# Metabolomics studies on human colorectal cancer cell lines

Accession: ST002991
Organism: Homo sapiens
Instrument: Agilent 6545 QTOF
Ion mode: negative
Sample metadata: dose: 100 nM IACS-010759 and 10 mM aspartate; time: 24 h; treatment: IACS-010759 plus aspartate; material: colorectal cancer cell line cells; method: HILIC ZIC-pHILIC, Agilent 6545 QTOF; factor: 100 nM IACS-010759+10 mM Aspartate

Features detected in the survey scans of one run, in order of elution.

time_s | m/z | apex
689 | 435.106 | 5.7e3
689 | 255.252 | 2.0e3
691 | 235.972 | 2.6e3
692 | 985.001 | 5.2e3
692 | 146.980 | 3.1e3
693 | 344.999 | 4.1e3
693 | 96.989 | 2.0e3
697 | 215.065 | 2.4e3
698 | 435.105 | 4.5e3
699 | 357.930 | 2.1e3
700 | 331.001 | 2.7e3
700 | 295.003 | 2.5e3
701 | 242.961 | 2.1e3
701 | 219.088 | 2.1e3
702 | 189.038 | 2.1e3
703 | 120.053 | 5.5e3
704 | 146.966 | 6.0e3
704 | 283.163 | 3.8e3
704 | 430.973 | 2.6e3
704 | 138.001 | 2.2e3
705 | 394.997 | 4.1e3
705 | 694.958 | 2.6e3
706 | 280.078 | 4.5e3
706 | 281.132 | 3.6e3
706 | 603.987 | 2.8e3
708 | 213.013 | 7.8e3
708 | 409.945 | 2.6e3
708 | 156.012 | 2.3e3
708 | 388.968 | 2.2e3
709 | 213.030 | 4.1e3
709 | 247.453 | 2.9e3
709 | 293.196 | 2.4e3
709 | 255.981 | 2.2e3
709 | 438.965 | 2.1e3
710 | 150.032 | 4.9e3
710 | 352.098 | 4.0e3
710 | 280.075 | 3.3e3
710 | 135.104 | 2.3e3
711 | 418.099 | 3.1e3
711 | 267.159 | 3.0e3
711 | 245.004 | 2.5e3
712 | 190.031 | 6.0e3
712 | 176.072 | 5.2e3
712 | 257.078 | 5.0e3
712 | 416.112 | 3.2e3
712 | 131.105 | 7.9e3
712 | 281.111 | 7.4e3
712 | 191.026 | 2.7e3
713 | 327.997 | 2.0e3
714 | 238.127 | 3.4e3
714 | 301.042 | 2.7e3
714 | 189.077 | 2.5e3
714 | 380.998 | 2.2e3
714 | 560.899 | 7.6e3
715 | 223.170 | 3.1e3
715 | 191.031 | 2.1e3
716 | 81.046 | 2.7e3
716 | 603.988 | 2.5e3
716 | 1049.037 | 3.4e3
716 | 257.097 | 2.7e3
717 | 544.991 | 2.9e3
718 | 295.002 | 2.3e3
719 | 131.009 | 5.9e3
720 | 120.053 | 5.1e3
720 | 394.998 | 4.2e3
720 | 212.017 | 2.2e3
720 | 245.004 | 2.7e3
721 | 562.899 | 3.9e3
722 | 60.993 | 1.0e4
722 | 208.029 | 3.4e3
722 | 224.023 | 3.0e3
722 | 418.099 | 2.9e3
722 | 469.944 | 2.9e3
723 | 61.003 | 5.2e3
723 | 303.022 | 3.0e3
723 | 202.108 | 2.0e3
724 | 144.976 | 2.2e3
724 | 488.962 | 2.2e3
724 | 208.045 | 2.1e3
725 | 173.057 | 6.3e3
725 | 138.000 | 2.7e3
726 | 154.054 | 2.4e3
728 | 252.035 | 2.1e3
729 | 131.024 | 2.8e3
731 | 352.098 | 6.2e3
731 | 96.983 | 2.5e3
732 | 126.919 | 8.2e3
733 | 325.206 | 2.4e3
734 | 173.074 | 3.7e3
735 | 147.029 | 2.4e3
735 | 154.037 | 3.9e3
735 | 174.955 | 2.2e3
737 | 304.052 | 4.9e3
738 | 560.900 | 7.9e3
739 | 651.311 | 4.6e3
739 | 169.098 | 3.0e3
739 | 231.006 | 3.8e3
739 | 136.951 | 2.1e3
740 | 239.158 | 4.2e3
740 | 373.083 | 2.8e3
740 | 494.993 | 2.7e3
740 | 416.112 | 2.4e3
741 | 373.087 | 2.5e3
741 | 173.974 | 2.0e3
741 | 95.992 | 2.7e3
741 | 258.940 | 2.5e3
743 | 285.098 | 2.9e3
743 | 365.999 | 2.0e3
743 | 126.020 | 3.8e3
743 | 247.166 | 2.7e3
744 | 544.991 | 2.5e3
745 | 144.045 | 4.4e3
745 | 250.977 | 2.5e3
745 | 178.072 | 2.5e3
745 | 304.073 | 2.2e3
745 | 192.049 | 8.8e3
745 | 131.104 | 7.4e3
746 | 397.987 | 2.0e3
747 | 189.033 | 2.4e3
747 | 170.080 | 3.3e3
747 | 247.453 | 2.8e3
748 | 283.163 | 5.0e3
748 | 283.184 | 2.6e3
748 | 132.092 | 2.1e3
749 | 331.001 | 2.9e3
749 | 430.973 | 2.4e3
749 | 104.048 | 5.6e3
749 | 298.913 | 2.3e3
750 | 209.042 | 2.0e3
750 | 238.145 | 2.0e3
751 | 144.030 | 4.3e3
751 | 444.997 | 3.6e3
751 | 104.035 | 1.0e4
751 | 191.017 | 2.2e3
752 | 84.057 | 7.4e3
753 | 72.056 | 5.4e3
754 | 295.003 | 2.3e3
755 | 168.028 | 4.5e3
755 | 321.012 | 2.5e3
756 | 231.022 | 4.8e3
756 | 397.989 | 2.6e3
756 | 315.080 | 2.4e3
756 | 176.002 | 2.0e3
757 | 544.992 | 2.5e3
757 | 187.094 | 2.1e3
758 | 352.098 | 5.0e3
758 | 231.042 | 2.4e3
758 | 320.031 | 6.4e3
758 | 168.044 | 2.0e3
760 | 293.111 | 2.4e3
760 | 494.994 | 2.9e3
761 | 235.007 | 3.3e3
762 | 418.099 | 3.3e3
762 | 301.121 | 3.2e3
762 | 147.029 | 2.8e3
762 | 247.454 | 2.5e3
762 | 173.081 | 2.4e3
763 | 116.929 | 2.2e3
763 | 112.028 | 2.0e3
764 | 125.005 | 5.3e3
764 | 317.078 | 2.3e3
766 | 560.901 | 7.5e3
766 | 562.900 | 3.6e3
766 | 220.937 | 2.0e3
768 | 124.991 | 1.0e4
768 | 231.005 | 4.2e3
769 | 235.009 | 2.6e3
769 | 324.011 | 2.5e3
770 | 352.098 | 7.0e3
770 | 233.021 | 6.4e3
770 | 120.053 | 5.1e3
770 | 233.039 | 3.2e3
771 | 189.041 | 6.4e3
771 | 416.112 | 2.8e3
772 | 319.076 | 1.0e4
772 | 435.105 | 3.8e3
772 | 323.010 | 3.4e3
772 | 155.045 | 2.3e3
772 | 319.098 | 4.7e3
773 | 188.036 | 8.6e3
773 | 342.025 | 2.4e3
773 | 252.034 | 2.2e3
774 | 322.030 | 7.5e3
774 | 150.040 | 5.9e3
774 | 374.115 | 4.6e3
774 | 560.900 | 7.9e3
774 | 544.993 | 2.4e3
775 | 100.041 | 2.6e3
775 | 189.090 | 2.1e3
776 | 293.196 | 2.2e3
776 | 232.064 | 2.0e3
777 | 324.007 | 2.5e3
777 | 293.114 | 4.1e3
777 | 603.988 | 2.7e3
777 | 265.056 | 2.7e3
777 | 331.026 | 2.5e3
777 | 377.070 | 2.1e3
778 | 188.052 | 4.1e3
779 | 377.047 | 4.3e3
779 | 494.995 | 2.5e3
